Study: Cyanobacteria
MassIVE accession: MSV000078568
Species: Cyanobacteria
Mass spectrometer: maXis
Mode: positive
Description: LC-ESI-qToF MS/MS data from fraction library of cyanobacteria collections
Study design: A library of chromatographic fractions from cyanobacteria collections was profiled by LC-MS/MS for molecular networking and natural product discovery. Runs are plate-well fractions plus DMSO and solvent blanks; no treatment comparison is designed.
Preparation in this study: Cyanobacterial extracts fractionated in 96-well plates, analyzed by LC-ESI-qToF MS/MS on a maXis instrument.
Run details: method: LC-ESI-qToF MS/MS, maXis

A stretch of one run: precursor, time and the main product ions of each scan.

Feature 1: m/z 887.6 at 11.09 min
peak_mz & norm. int. \\
217.1 & 12 \\
226.9 & 39 \\
329.2 & 13 \\
362.9 & 13 \\
401.9 & 13 \\
455.3 & 100 \\
455.4 & 15 \\
456.3 & 10 \\
457.3 & 35 \\
556.9 & 15 \\
663.4 & 19 \\
748.8 & 10 \\
775.5 & 12 \\
796.2 & 10 \\
815.5 & 10 \\
816.5 & 12 \\
817.6 & 10 \\
887.7 & 51 \\

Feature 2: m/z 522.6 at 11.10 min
peak_mz & norm. int. \\
111.0 & 1 \\
113.1 & 1 \\
227.0 & 1 \\
263.2 & 1 \\
270.3 & 3 \\
320.9 & 1 \\
327.2 & 1 \\
388.9 & 1 \\
455.3 & 2 \\
456.3 & 1 \\
458.3 & 1 \\
491.7 & 1 \\
520.3 & 1 \\
520.6 & 3 \\
520.7 & 1 \\
522.3 & 1 \\
522.3 & 1 \\
522.6 & 100 \\

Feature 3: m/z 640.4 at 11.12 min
peak_mz & norm. int. \\
122.1 & 15 \\
165.1 & 14 \\
218.9 & 16 \\
227.0 & 21 \\
283.3 & 22 \\
287.2 & 18 \\
338.0 & 15 \\
362.9 & 32 \\
389.3 & 16 \\
436.9 & 14 \\
437.2 & 13 \\
569.3 & 17 \\
570.3 & 15 \\
571.3 & 15 \\
637.4 & 39 \\
637.9 & 15 \\
638.7 & 18 \\
640.4 & 100 \\

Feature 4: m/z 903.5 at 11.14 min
peak_mz & norm. int. \\
159.0 & 22 \\
204.1 & 10 \\
216.9 & 9 \\
227.0 & 100 \\
311.3 & 11 \\
362.9 & 17 \\
406.9 & 9 \\
430.9 & 14 \\
455.3 & 12 \\
494.6 & 9 \\
498.9 & 12 \\
537.9 & 9 \\
566.9 & 12 \\
634.9 & 29 \\
702.9 & 12 \\
770.8 & 18 \\
901.7 & 10 \\
903.6 & 30 \\

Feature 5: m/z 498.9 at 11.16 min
peak_mz & norm. int. \\
159.0 & 31 \\
190.3 & 6 \\
227.0 & 100 \\
228.0 & 8 \\
277.7 & 7 \\
294.9 & 11 \\
362.9 & 31 \\
363.9 & 6 \\
373.2 & 7 \\
388.9 & 10 \\
455.3 & 50 \\
456.3 & 16 \\
457.3 & 12 \\
495.6 & 12 \\
496.3 & 19 \\
496.6 & 10 \\
497.3 & 11 \\
499.3 & 6 \\

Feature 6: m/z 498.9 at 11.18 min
peak_mz & norm. int. \\
137.7 & 8 \\
159.0 & 36 \\
205.9 & 9 \\
227.0 & 100 \\
228.0 & 16 \\
294.9 & 13 \\
333.1 & 12 \\
362.9 & 9 \\
364.8 & 9 \\
430.9 & 11 \\
455.3 & 67 \\
456.3 & 23 \\
457.3 & 9 \\
459.0 & 13 \\
495.6 & 11 \\
496.6 & 10 \\
497.2 & 10 \\
497.3 & 12 \\

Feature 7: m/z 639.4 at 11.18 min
peak_mz & norm. int. \\
121.0 & 5 \\
227.0 & 7 \\
266.0 & 9 \\
283.3 & 7 \\
309.3 & 5 \\
311.3 & 7 \\
345.8 & 6 \\
363.9 & 5 \\
364.9 & 5 \\
397.3 & 5 \\
502.9 & 6 \\
553.3 & 6 \\
569.3 & 11 \\
570.3 & 8 \\
604.9 & 6 \\
606.9 & 5 \\
637.4 & 7 \\
639.4 & 100 \\

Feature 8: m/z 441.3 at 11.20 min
peak_mz & norm. int. \\
126.1 & 3 \\
153.2 & 2 \\
198.0 & 3 \\
227.0 & 3 \\
229.0 & 2 \\
275.1 & 2 \\
306.9 & 2 \\
309.2 & 2 \\
317.1 & 2 \\
341.2 & 3 \\
358.3 & 2 \\
375.9 & 2 \\
406.2 & 3 \\
431.8 & 3 \\
438.2 & 8 \\
439.2 & 6 \\
439.3 & 3 \\
441.3 & 100 \\

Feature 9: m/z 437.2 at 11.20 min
peak_mz & norm. int. \\
130.0 & 5 \\
150.0 & 4 \\
184.9 & 4 \\
185.9 & 5 \\
240.9 & 4 \\
263.3 & 4 \\
284.3 & 5 \\
301.0 & 4 \\
368.0 & 4 \\
375.3 & 4 \\
398.0 & 4 \\
418.3 & 4 \\
423.4 & 5 \\
434.3 & 8 \\
434.4 & 4 \\
435.2 & 5 \\
437.0 & 4 \\
437.2 & 100 \\

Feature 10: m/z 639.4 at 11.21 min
peak_mz & norm. int. \\
122.1 & 6 \\
159.0 & 7 \\
227.0 & 23 \\
252.9 & 6 \\
266.0 & 10 \\
270.0 & 6 \\
271.0 & 5 \\
283.3 & 8 \\
311.3 & 10 \\
362.9 & 6 \\
363.9 & 5 \\
507.3 & 6 \\
569.3 & 14 \\
570.3 & 7 \\
637.3 & 7 \\
637.4 & 10 \\
639.4 & 100 \\
639.7 & 5 \\

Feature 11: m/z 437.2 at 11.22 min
peak_mz & norm. int. \\
86.5 & 4 \\
177.1 & 4 \\
184.9 & 5 \\
185.9 & 4 \\
226.0 & 4 \\
252.9 & 6 \\
259.1 & 3 \\
279.0 & 4 \\
294.2 & 4 \\
320.9 & 5 \\
321.9 & 5 \\
371.2 & 5 \\
383.8 & 4 \\
434.7 & 4 \\
435.2 & 4 \\
435.3 & 4 \\
437.2 & 8 \\
437.2 & 100 \\

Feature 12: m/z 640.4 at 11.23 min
peak_mz & norm. int. \\
159.0 & 18 \\
201.0 & 15 \\
214.1 & 13 \\
217.1 & 11 \\
266.0 & 25 \\
312.3 & 12 \\
337.9 & 13 \\
471.3 & 12 \\
503.1 & 12 \\
505.0 & 12 \\
511.9 & 13 \\
569.3 & 17 \\
573.8 & 12 \\
608.3 & 14 \\
637.3 & 12 \\
638.4 & 14 \\
638.7 & 19 \\
640.4 & 100 \\

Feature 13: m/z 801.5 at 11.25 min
peak_mz & norm. int. \\
108.1 & 10 \\
159.0 & 13 \\
163.0 & 13 \\
227.0 & 62 \\
266.0 & 18 \\
324.0 & 13 \\
362.9 & 24 \\
401.9 & 11 \\
430.9 & 22 \\
442.3 & 12 \\
498.9 & 13 \\
499.0 & 10 \\
499.9 & 15 \\
731.8 & 11 \\
798.6 & 12 \\
799.5 & 24 \\
801.5 & 14 \\
801.6 & 100 \\

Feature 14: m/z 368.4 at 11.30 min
peak_mz & norm. int. \\
130.0 & 10 \\
135.0 & 3 \\
184.9 & 4 \\
201.0 & 3 \\
227.1 & 4 \\
231.0 & 4 \\
233.0 & 4 \\
252.9 & 5 \\
299.2 & 3 \\
301.0 & 3 \\
301.2 & 3 \\
324.3 & 3 \\
350.3 & 4 \\
366.1 & 7 \\
366.2 & 4 \\
368.2 & 6 \\
368.3 & 3 \\
368.4 & 100 \\

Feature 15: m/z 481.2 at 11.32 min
peak_mz & norm. int. \\
171.1 & 6 \\
172.1 & 5 \\
207.1 & 5 \\
218.9 & 5 \\
227.0 & 7 \\
275.1 & 6 \\
342.3 & 5 \\
373.2 & 5 \\
420.4 & 5 \\
441.3 & 78 \\
442.3 & 9 \\
456.6 & 5 \\
478.3 & 7 \\
479.3 & 9 \\
479.3 & 5 \\
481.2 & 7 \\
481.3 & 100 \\
481.5 & 6 \\

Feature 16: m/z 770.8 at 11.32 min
peak_mz & norm. int. \\
159.0 & 25 \\
227.0 & 100 \\
228.0 & 10 \\
243.0 & 12 \\
362.9 & 17 \\
430.9 & 36 \\
441.3 & 10 \\
469.9 & 16 \\
494.6 & 10 \\
498.9 & 34 \\
566.9 & 20 \\
612.5 & 10 \\
634.4 & 11 \\
634.9 & 31 \\
701.4 & 14 \\
702.9 & 14 \\
768.5 & 11 \\
770.6 & 13 \\

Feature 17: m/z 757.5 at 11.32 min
peak_mz & norm. int. \\
159.0 & 18 \\
218.9 & 11 \\
227.0 & 15 \\
283.3 & 10 \\
378.3 & 11 \\
390.0 & 11 \\
429.1 & 11 \\
430.9 & 31 \\
492.5 & 11 \\
535.3 & 10 \\
624.4 & 12 \\
647.5 & 17 \\
685.2 & 11 \\
754.6 & 18 \\
755.5 & 21 \\
757.4 & 13 \\
757.4 & 26 \\
757.5 & 100 \\

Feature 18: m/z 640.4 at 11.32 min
peak_mz & norm. int. \\
127.9 & 11 \\
218.1 & 14 \\
283.3 & 20 \\
301.1 & 11 \\
305.2 & 17 \\
318.8 & 12 \\
334.0 & 11 \\
338.6 & 11 \\
368.9 & 13 \\
369.8 & 14 \\
413.3 & 12 \\
434.9 & 12 \\
569.3 & 19 \\
570.3 & 19 \\
637.3 & 19 \\
638.4 & 15 \\
640.3 & 12 \\
640.4 & 100 \\

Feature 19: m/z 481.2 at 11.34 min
peak_mz & norm. int. \\
127.2 & 3 \\
147.1 & 4 \\
159.0 & 3 \\
166.6 & 3 \\
193.2 & 4 \\
210.0 & 3 \\
226.9 & 3 \\
247.2 & 4 \\
253.9 & 3 \\
307.4 & 4 \\
413.2 & 4 \\
437.3 & 4 \\
441.3 & 25 \\
442.3 & 10 \\
454.2 & 3 \\
481.3 & 100 \\
481.4 & 6 \\
481.5 & 6 \\

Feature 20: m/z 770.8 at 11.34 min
peak_mz & norm. int. \\
108.1 & 9 \\
117.1 & 8 \\
152.1 & 11 \\
159.0 & 14 \\
209.0 & 11 \\
227.0 & 100 \\
362.9 & 10 \\
430.9 & 34 \\
498.9 & 41 \\
500.9 & 16 \\
563.9 & 9 \\
566.9 & 21 \\
603.4 & 10 \\
634.9 & 17 \\
702.9 & 9 \\
748.1 & 10 \\
770.6 & 10 \\
770.8 & 10 \\

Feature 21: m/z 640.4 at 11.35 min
peak_mz & norm. int. \\
130.0 & 15 \\
186.1 & 12 \\
223.1 & 10 \\
226.9 & 22 \\
253.1 & 13 \\
266.0 & 28 \\
283.3 & 21 \\
291.9 & 10 \\
369.9 & 12 \\
391.3 & 14 \\
485.3 & 13 \\
553.3 & 12 \\
569.3 & 16 \\
636.1 & 10 \\
637.9 & 12 \\
638.3 & 11 \\
638.4 & 11 \\
640.4 & 100 \\

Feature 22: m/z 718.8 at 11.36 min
peak_mz & norm. int. \\
79.6 & 11 \\
127.1 & 10 \\
159.0 & 15 \\
227.0 & 20 \\
242.9 & 11 \\
245.0 & 11 \\
266.0 & 12 \\
331.2 & 11 \\
430.9 & 16 \\
441.3 & 10 \\
447.9 & 22 \\
468.2 & 12 \\
511.4 & 12 \\
515.9 & 16 \\
714.6 & 10 \\
715.5 & 9 \\
718.6 & 16 \\
718.8 & 100 \\

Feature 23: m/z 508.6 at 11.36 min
peak_mz & norm. int. \\
86.2 & 2 \\
209.1 & 2 \\
215.1 & 2 \\
226.9 & 2 \\
270.3 & 2 \\
306.9 & 3 \\
393.0 & 2 \\
432.1 & 2 \\
437.2 & 2 \\
441.3 & 8 \\
442.3 & 4 \\
469.3 & 5 \\
470.3 & 2 \\
502.0 & 2 \\
502.5 & 2 \\
505.3 & 3 \\
508.3 & 8 \\
508.6 & 100 \\

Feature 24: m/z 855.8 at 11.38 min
peak_mz & norm. int. \\
130.0 & 11 \\
159.0 & 15 \\
203.1 & 11 \\
227.0 & 100 \\
229.6 & 12 \\
266.0 & 20 \\
294.9 & 11 \\
311.1 & 10 \\
362.9 & 12 \\
430.9 & 15 \\
441.3 & 15 \\
451.0 & 10 \\
456.8 & 16 \\
583.9 & 12 \\
592.8 & 11 \\
717.9 & 11 \\
853.2 & 29 \\
855.6 & 12 \\

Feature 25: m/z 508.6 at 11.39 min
peak_mz & norm. int. \\
198.0 & 1 \\
226.1 & 1 \\
227.0 & 2 \\
271.0 & 1 \\
305.0 & 2 \\
360.7 & 1 \\
371.2 & 2 \\
373.0 & 2 \\
417.2 & 2 \\
438.2 & 2 \\
441.3 & 5 \\
442.3 & 3 \\
469.3 & 7 \\
470.3 & 2 \\
505.3 & 2 \\
505.5 & 1 \\
508.3 & 9 \\
508.6 & 100 \\

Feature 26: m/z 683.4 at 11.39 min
peak_mz & norm. int. \\
126.0 & 7 \\
186.1 & 9 \\
227.0 & 9 \\
240.3 & 7 \\
252.9 & 8 \\
257.1 & 8 \\
314.8 & 7 \\
325.3 & 7 \\
362.9 & 6 \\
395.3 & 6 \\
447.9 & 7 \\
495.2 & 7 \\
546.4 & 8 \\
563.6 & 7 \\
595.8 & 6 \\
614.3 & 10 \\
634.9 & 7 \\
683.4 & 100 \\

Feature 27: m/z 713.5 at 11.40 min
peak_mz & norm. int. \\
159.0 & 15 \\
181.0 & 12 \\
198.0 & 12 \\
227.0 & 21 \\
266.0 & 10 \\
283.2 & 10 \\
311.2 & 10 \\
430.9 & 13 \\
643.4 & 11 \\
646.6 & 10 \\
667.4 & 12 \\
709.6 & 13 \\
711.4 & 30 \\
711.6 & 12 \\
713.3 & 11 \\
713.4 & 12 \\
713.4 & 19 \\
713.5 & 100 \\

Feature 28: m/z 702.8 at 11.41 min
peak_mz & norm. int. \\
159.0 & 34 \\
227.0 & 84 \\
266.0 & 10 \\
269.2 & 7 \\
271.1 & 12 \\
294.9 & 17 \\
362.9 & 35 \\
401.9 & 9 \\
430.9 & 100 \\
431.9 & 16 \\
432.9 & 9 \\
473.8 & 7 \\
498.9 & 42 \\
566.9 & 19 \\
569.3 & 9 \\
663.5 & 9 \\
699.4 & 8 \\
702.6 & 8 \\

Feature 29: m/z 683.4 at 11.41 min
peak_mz & norm. int. \\
103.0 & 7 \\
150.1 & 6 \\
159.0 & 6 \\
210.1 & 6 \\
218.9 & 7 \\
243.9 & 6 \\
266.0 & 6 \\
360.0 & 6 \\
439.2 & 9 \\
441.3 & 7 \\
538.9 & 6 \\
602.3 & 6 \\
613.3 & 9 \\
613.5 & 7 \\
669.2 & 6 \\
681.7 & 8 \\
683.4 & 100 \\
683.6 & 6 \\

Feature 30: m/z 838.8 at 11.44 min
peak_mz & norm. int. \\
159.0 & 30 \\
227.0 & 100 \\
266.0 & 11 \\
294.9 & 16 \\
415.2 & 10 \\
430.9 & 46 \\
456.8 & 11 \\
525.0 & 11 \\
566.9 & 33 \\
634.9 & 14 \\
702.9 & 44 \\
704.9 & 19 \\
770.8 & 16 \\
771.5 & 19 \\
772.5 & 14 \\
835.6 & 14 \\
837.3 & 12 \\
838.6 & 22 \\

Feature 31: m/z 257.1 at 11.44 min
peak_mz & norm. int. \\
173.1 & 8 \\
177.1 & 8 \\
203.2 & 6 \\
211.1 & 7 \\
214.1 & 7 \\
219.2 & 10 \\
239.1 & 6 \\
255.2 & 10 \\
255.2 & 5 \\
255.2 & 8 \\
257.1 & 100 \\
257.1 & 11 \\
257.2 & 15 \\
257.3 & 15 \\

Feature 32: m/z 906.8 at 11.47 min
peak_mz & norm. int. \\
159.0 & 17 \\
227.0 & 100 \\
266.0 & 13 \\
294.9 & 24 \\
320.0 & 11 \\
362.9 & 37 \\
430.9 & 21 \\
469.9 & 10 \\
499.9 & 11 \\
566.9 & 18 \\
567.9 & 10 \\
634.9 & 21 \\
702.9 & 12 \\
770.8 & 27 \\
871.3 & 11 \\
903.6 & 33 \\
904.6 & 21 \\
906.5 & 12 \\

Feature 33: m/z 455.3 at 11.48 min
peak_mz & norm. int. \\
159.0 & 9 \\
175.0 & 8 \\
185.9 & 10 \\
192.1 & 8 \\
227.0 & 8 \\
249.9 & 9 \\
252.9 & 11 \\
287.7 & 10 \\
329.1 & 10 \\
340.2 & 10 \\
378.9 & 8 \\
413.3 & 8 \\
419.2 & 8 \\
453.2 & 11 \\
453.3 & 12 \\
455.2 & 20 \\
455.3 & 45 \\
455.3 & 100 \\

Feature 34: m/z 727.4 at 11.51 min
peak_mz & norm. int. \\
227.0 & 13 \\
239.0 & 8 \\
242.9 & 6 \\
252.9 & 6 \\
362.9 & 6 \\
522.8 & 6 \\
527.0 & 5 \\
592.8 & 6 \\
592.9 & 5 \\
657.4 & 6 \\
660.8 & 9 \\
685.4 & 16 \\
685.8 & 5 \\
686.4 & 7 \\
725.6 & 5 \\
727.5 & 100 \\
727.6 & 8 \\
727.8 & 7 \\

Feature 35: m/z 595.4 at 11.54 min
peak_mz & norm. int. \\
159.0 & 7 \\
218.9 & 6 \\
227.0 & 21 \\
239.0 & 6 \\
257.0 & 8 \\
294.9 & 9 \\
363.9 & 12 \\
389.1 & 7 \\
394.9 & 6 \\
430.9 & 13 \\
461.0 & 6 \\
524.8 & 6 \\
525.3 & 30 \\
530.3 & 6 \\
576.7 & 6 \\
595.4 & 100 \\
595.5 & 8 \\
595.7 & 9 \\

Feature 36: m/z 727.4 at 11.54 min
peak_mz & norm. int. \\
150.1 & 7 \\
199.1 & 8 \\
227.0 & 12 \\
243.9 & 7 \\
252.9 & 15 \\
271.0 & 8 \\
311.0 & 10 \\
320.9 & 8 \\
380.3 & 9 \\
392.9 & 9 \\
409.3 & 7 \\
566.9 & 8 \\
685.4 & 15 \\
687.4 & 8 \\
723.5 & 7 \\
725.0 & 8 \\
725.4 & 7 \\
727.5 & 100 \\

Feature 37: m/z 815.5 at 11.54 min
peak_mz & norm. int. \\
159.0 & 11 \\
200.9 & 6 \\
227.0 & 14 \\
242.9 & 6 \\
247.1 & 6 \\
255.2 & 6 \\
266.0 & 6 \\
271.0 & 10 \\
430.9 & 9 \\
447.9 & 7 \\
458.0 & 7 \\
458.8 & 9 \\
472.9 & 6 \\
475.0 & 6 \\
477.1 & 8 \\
479.0 & 8 \\
813.6 & 13 \\
815.5 & 100 \\

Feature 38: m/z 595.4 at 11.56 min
peak_mz & norm. int. \\
184.9 & 10 \\
226.9 & 25 \\
232.1 & 7 \\
262.1 & 7 \\
282.3 & 14 \\
294.9 & 8 \\
354.0 & 9 \\
362.9 & 9 \\
391.9 & 10 \\
458.9 & 7 \\
525.3 & 14 \\
526.3 & 11 \\
566.3 & 9 \\
592.4 & 8 \\
592.9 & 8 \\
593.3 & 8 \\
595.3 & 7 \\
595.4 & 100 \\

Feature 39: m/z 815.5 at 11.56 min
peak_mz & norm. int. \\
159.0 & 12 \\
173.1 & 7 \\
189.0 & 7 \\
199.1 & 7 \\
227.0 & 17 \\
229.0 & 7 \\
268.0 & 6 \\
287.1 & 6 \\
320.9 & 6 \\
339.1 & 8 \\
362.9 & 9 \\
388.9 & 7 \\
517.0 & 6 \\
566.9 & 7 \\
766.3 & 6 \\
813.5 & 11 \\
813.6 & 25 \\
815.5 & 100 \\

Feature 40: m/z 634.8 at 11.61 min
peak_mz & norm. int. \\
98.0 & 9 \\
130.0 & 8 \\
159.0 & 35 \\
226.9 & 100 \\
243.1 & 8 \\
266.0 & 8 \\
294.9 & 17 \\
362.9 & 53 \\
363.9 & 17 \\
399.2 & 9 \\
430.9 & 53 \\
431.9 & 10 \\
475.8 & 10 \\
569.3 & 27 \\
570.3 & 11 \\
621.3 & 9 \\
632.1 & 9 \\
634.5 & 10 \\

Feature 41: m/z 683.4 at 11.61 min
peak_mz & norm. int. \\
159.0 & 5 \\
176.0 & 5 \\
199.1 & 7 \\
226.9 & 9 \\
227.2 & 5 \\
229.0 & 8 \\
245.9 & 5 \\
362.9 & 5 \\
366.9 & 5 \\
378.9 & 5 \\
395.8 & 5 \\
430.9 & 8 \\
447.9 & 6 \\
463.8 & 6 \\
680.4 & 7 \\
681.4 & 8 \\
683.4 & 100 \\
683.5 & 8 \\

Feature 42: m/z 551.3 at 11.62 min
peak_mz & norm. int. \\
108.1 & 14 \\
135.0 & 11 \\
215.0 & 10 \\
226.9 & 9 \\
239.1 & 9 \\
252.3 & 10 \\
390.2 & 9 \\
455.7 & 9 \\
467.2 & 9 \\
481.3 & 26 \\
483.3 & 10 \\
487.9 & 9 \\
508.5 & 9 \\
548.6 & 10 \\
549.3 & 10 \\
551.4 & 100 \\
551.6 & 10 \\
551.6 & 17 \\

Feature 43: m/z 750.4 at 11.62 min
peak_mz & norm. int. \\
198.0 & 7 \\
210.0 & 8 \\
227.0 & 25 \\
431.1 & 6 \\
447.9 & 10 \\
466.8 & 7 \\
605.5 & 6 \\
693.3 & 19 \\
695.3 & 10 \\
709.4 & 100 \\
710.4 & 51 \\
711.4 & 53 \\
712.4 & 21 \\
746.8 & 10 \\
747.8 & 13 \\
748.7 & 7 \\
748.8 & 8 \\
750.4 & 10 \\

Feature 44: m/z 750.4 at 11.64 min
peak_mz & norm. int. \\
159.0 & 4 \\
226.9 & 10 \\
294.9 & 6 \\
362.9 & 6 \\
430.9 & 9 \\
655.3 & 4 \\
676.5 & 4 \\
683.4 & 4 \\
684.4 & 4 \\
693.3 & 5 \\
709.4 & 100 \\
710.4 & 68 \\
711.4 & 56 \\
712.4 & 20 \\
713.4 & 7 \\
746.9 & 8 \\
747.8 & 10 \\
750.4 & 6 \\

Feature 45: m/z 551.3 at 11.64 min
peak_mz & norm. int. \\
171.1 & 8 \\
218.1 & 6 \\
227.0 & 6 \\
243.9 & 6 \\
259.1 & 7 \\
334.0 & 6 \\
427.2 & 7 \\
481.3 & 11 \\
482.3 & 10 \\
499.6 & 6 \\
503.3 & 10 \\
508.5 & 8 \\
546.0 & 6 \\
548.6 & 9 \\
549.6 & 11 \\
551.4 & 100 \\
551.6 & 10 \\
551.6 & 13 \\

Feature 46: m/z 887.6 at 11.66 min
peak_mz & norm. int. \\
159.0 & 11 \\
227.0 & 34 \\
227.1 & 10 \\
228.0 & 14 \\
229.2 & 12 \\
266.0 & 17 \\
294.9 & 12 \\
324.9 & 12 \\
362.9 & 23 \\
381.2 & 17 \\
430.9 & 18 \\
498.9 & 10 \\
592.8 & 12 \\
601.2 & 10 \\
690.7 & 10 \\
702.9 & 14 \\
775.5 & 25 \\
887.7 & 100 \\

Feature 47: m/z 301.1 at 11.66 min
peak_mz & norm. int. \\
130.9 & 7 \\
180.5 & 6 \\
184.9 & 14 \\
185.9 & 6 \\
238.9 & 7 \\
265.2 & 8 \\
282.5 & 7 \\
299.1 & 5 \\
299.2 & 5 \\
299.2 & 6 \\
301.1 & 6 \\
301.1 & 100 \\

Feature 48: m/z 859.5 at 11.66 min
peak_mz & norm. int. \\
201.0 & 10 \\
226.9 & 16 \\
362.9 & 15 \\
430.9 & 10 \\
432.0 & 10 \\
441.3 & 13 \\
583.7 & 11 \\
609.8 & 11 \\
622.0 & 10 \\
644.2 & 10 \\
665.5 & 11 \\
719.9 & 15 \\
721.8 & 11 \\
728.9 & 10 \\
788.5 & 11 \\
788.6 & 10 \\
812.8 & 13 \\
859.5 & 100 \\

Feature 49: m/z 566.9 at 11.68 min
peak_mz & norm. int. \\
135.0 & 8 \\
159.0 & 41 \\
227.0 & 100 \\
254.1 & 8 \\
294.9 & 11 \\
345.9 & 8 \\
352.8 & 8 \\
362.9 & 53 \\
430.9 & 20 \\
431.9 & 13 \\
465.5 & 8 \\
479.3 & 10 \\
521.6 & 8 \\
522.6 & 9 \\
564.4 & 8 \\
565.4 & 11 \\
566.6 & 18 \\
566.6 & 11 \\

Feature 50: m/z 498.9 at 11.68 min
peak_mz & norm. int. \\
91.0 & 7 \\
159.0 & 21 \\
176.0 & 7 \\
187.1 & 6 \\
227.0 & 100 \\
266.0 & 8 \\
271.2 & 7 \\
333.1 & 9 \\
362.9 & 23 \\
395.1 & 7 \\
455.3 & 18 \\
495.2 & 7 \\
495.6 & 13 \\
496.5 & 13 \\
496.6 & 19 \\
496.9 & 7 \\
498.8 & 9 \\
499.3 & 8 \\

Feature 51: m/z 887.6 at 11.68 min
peak_mz & norm. int. \\
159.0 & 14 \\
227.0 & 41 \\
297.0 & 8 \\
362.9 & 14 \\
430.9 & 12 \\
456.9 & 9 \\
457.8 & 8 \\
461.0 & 8 \\
473.1 & 14 \\
487.0 & 8 \\
506.9 & 8 \\
536.8 & 8 \\
566.9 & 12 \\
651.9 & 8 \\
702.4 & 8 \\
775.5 & 9 \\
777.5 & 11 \\
887.7 & 100 \\

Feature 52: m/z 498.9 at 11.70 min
peak_mz & norm. int. \\
104.9 & 4 \\
117.5 & 5 \\
159.0 & 9 \\
227.0 & 100 \\
228.0 & 12 \\
261.2 & 5 \\
266.0 & 5 \\
282.3 & 5 \\
294.9 & 12 \\
362.9 & 20 \\
431.8 & 4 \\
455.3 & 11 \\
456.3 & 5 \\
459.0 & 8 \\
463.3 & 5 \\
496.2 & 6 \\
497.2 & 6 \\
499.3 & 5 \\

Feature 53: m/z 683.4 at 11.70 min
peak_mz & norm. int. \\
159.0 & 6 \\
226.9 & 9 \\
257.0 & 5 \\
284.3 & 7 \\
298.1 & 6 \\
362.9 & 7 \\
411.1 & 5 \\
447.9 & 7 \\
510.4 & 5 \\
613.3 & 11 \\
614.3 & 6 \\
619.4 & 6 \\
654.4 & 6 \\
667.0 & 6 \\
680.4 & 6 \\
681.4 & 6 \\
681.4 & 13 \\
683.4 & 100 \\

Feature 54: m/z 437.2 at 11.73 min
peak_mz & norm. int. \\
184.9 & 12 \\
189.0 & 7 \\
198.4 & 8 \\
233.0 & 8 \\
320.9 & 8 \\
321.9 & 7 \\
328.2 & 9 \\
359.2 & 7 \\
373.4 & 6 \\
406.7 & 6 \\
434.3 & 6 \\
435.0 & 7 \\
435.2 & 11 \\
435.3 & 5 \\
435.4 & 5 \\
437.2 & 100 \\
437.3 & 17 \\

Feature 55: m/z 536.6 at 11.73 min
peak_mz & norm. int. \\
130.0 & 12 \\
201.0 & 9 \\
210.1 & 9 \\
226.6 & 8 \\
266.0 & 43 \\
268.3 & 11 \\
270.3 & 8 \\
280.3 & 8 \\
282.3 & 7 \\
282.3 & 8 \\
284.3 & 22 \\
439.2 & 8 \\
443.9 & 9 \\
480.5 & 8 \\
508.5 & 8 \\
536.3 & 11 \\
536.6 & 100 \\
536.6 & 46 \\

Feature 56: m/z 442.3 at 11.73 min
peak_mz & norm. int. \\
130.0 & 23 \\
213.0 & 14 \\
218.1 & 14 \\
227.0 & 14 \\
269.0 & 15 \\
273.0 & 15 \\
287.3 & 17 \\
299.2 & 14 \\
305.0 & 18 \\
308.9 & 9 \\
399.2 & 15 \\
403.3 & 16 \\
438.8 & 17 \\
439.2 & 35 \\
440.2 & 17 \\
440.3 & 12 \\
440.6 & 17 \\
442.3 & 100 \\

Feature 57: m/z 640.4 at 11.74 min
peak_mz & norm. int. \\
122.1 & 37 \\
133.1 & 20 \\
171.1 & 25 \\
174.1 & 22 \\
200.9 & 21 \\
226.9 & 60 \\
271.2 & 27 \\
283.3 & 28 \\
298.0 & 21 \\
301.0 & 23 \\
334.3 & 20 \\
394.2 & 20 \\
430.9 & 23 \\
436.9 & 27 \\
636.4 & 21 \\
637.4 & 29 \\
640.4 & 100 \\
640.6 & 21 \\

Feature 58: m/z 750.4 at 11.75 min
peak_mz & norm. int. \\
693.3 & 3 \\
709.4 & 100 \\
710.4 & 53 \\
711.4 & 48 \\
712.4 & 19 \\
713.4 & 4 \\

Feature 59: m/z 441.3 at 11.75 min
peak_mz & norm. int. \\
186.1 & 5 \\
226.8 & 6 \\
241.1 & 9 \\
243.1 & 5 \\
245.1 & 5 \\
299.2 & 4 \\
308.9 & 7 \\
352.8 & 5 \\
355.2 & 4 \\
371.2 & 4 \\
438.2 & 18 \\
438.8 & 4 \\
439.2 & 9 \\
439.3 & 6 \\
439.3 & 5 \\
439.3 & 9 \\
441.3 & 100 \\

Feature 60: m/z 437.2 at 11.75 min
peak_mz & norm. int. \\
103.0 & 5 \\
161.0 & 4 \\
184.9 & 4 \\
216.9 & 4 \\
229.0 & 4 \\
265.2 & 4 \\
298.1 & 4 \\
301.0 & 4 \\
321.9 & 4 \\
371.2 & 4 \\
373.2 & 5 \\
396.0 & 5 \\
396.3 & 4 \\
435.2 & 8 \\
435.3 & 8 \\
435.3 & 4 \\
435.4 & 4 \\
437.2 & 100 \\
